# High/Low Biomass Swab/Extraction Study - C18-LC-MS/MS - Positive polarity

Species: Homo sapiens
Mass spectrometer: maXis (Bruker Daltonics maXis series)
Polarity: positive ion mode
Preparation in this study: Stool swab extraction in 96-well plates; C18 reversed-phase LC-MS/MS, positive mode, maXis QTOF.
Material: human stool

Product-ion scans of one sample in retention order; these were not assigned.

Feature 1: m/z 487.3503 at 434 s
peak_mz	179.160	203.140	219.180	423.335	424.328	445.327	469.332	470.335	471.351	485.336
intensity	20	18	18	39	20	18	100	33	27	56

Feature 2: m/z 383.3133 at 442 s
peak_mz	143.097	180.181	220.176	331.263	353.693	353.726	381.189	381.341	381.385	383.313
intensity	9	9	9	9	10	9	9	14	12	100

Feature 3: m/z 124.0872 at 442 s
peak_mz	123.092	123.965	124.039	124.087
intensity	11	5	16	100

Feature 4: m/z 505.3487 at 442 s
peak_mz	248.100	251.182	297.695	319.219	359.693	457.313	502.382	503.332	503.372	505.349
intensity	6	7	7	6	8	7	8	15	8	100

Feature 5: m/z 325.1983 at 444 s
peak_mz	95.085	109.099	206.106	245.221	265.248	269.150	283.265	285.289	291.685	325.199
intensity	15	15	20	22	16	15	19	16	17	100

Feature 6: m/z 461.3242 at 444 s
peak_mz	109.103	153.087	207.100	221.150	287.271	425.343	440.361	443.350	459.364	461.325
intensity	6	7	7	6	9	12	11	12	7	100

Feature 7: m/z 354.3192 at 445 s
peak_mz	95.019	97.050	127.117	134.096	168.139	251.283	331.306	338.342	339.346	354.321
intensity	38	36	50	37	44	44	100	42	42	55

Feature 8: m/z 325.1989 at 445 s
peak_mz	135.091	162.143	211.183	219.068	268.218	269.154	293.192	323.221	323.310	325.201
intensity	14	12	14	18	12	15	13	12	18	100

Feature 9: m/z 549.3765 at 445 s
peak_mz	115.072	163.085	235.161	337.105	338.112	437.251	546.402	547.377	547.408	549.375
intensity	10	8	8	26	9	8	17	9	16	100

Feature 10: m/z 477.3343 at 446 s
peak_mz	127.077	182.106	183.100	207.105	415.360	425.339	459.339	475.309	475.324	477.329
intensity	19	20	29	21	24	21	26	22	24	100

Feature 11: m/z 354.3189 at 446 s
peak_mz	93.069	97.048	103.059	151.117	170.157	254.168	331.302	333.307	338.686	354.319
intensity	35	37	33	37	34	34	46	37	33	100

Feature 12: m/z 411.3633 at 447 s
peak_mz	107.049	137.064	139.076	210.133	270.313	287.239	393.392	395.363	409.343	411.363
intensity	37	38	35	38	48	37	39	46	68	100
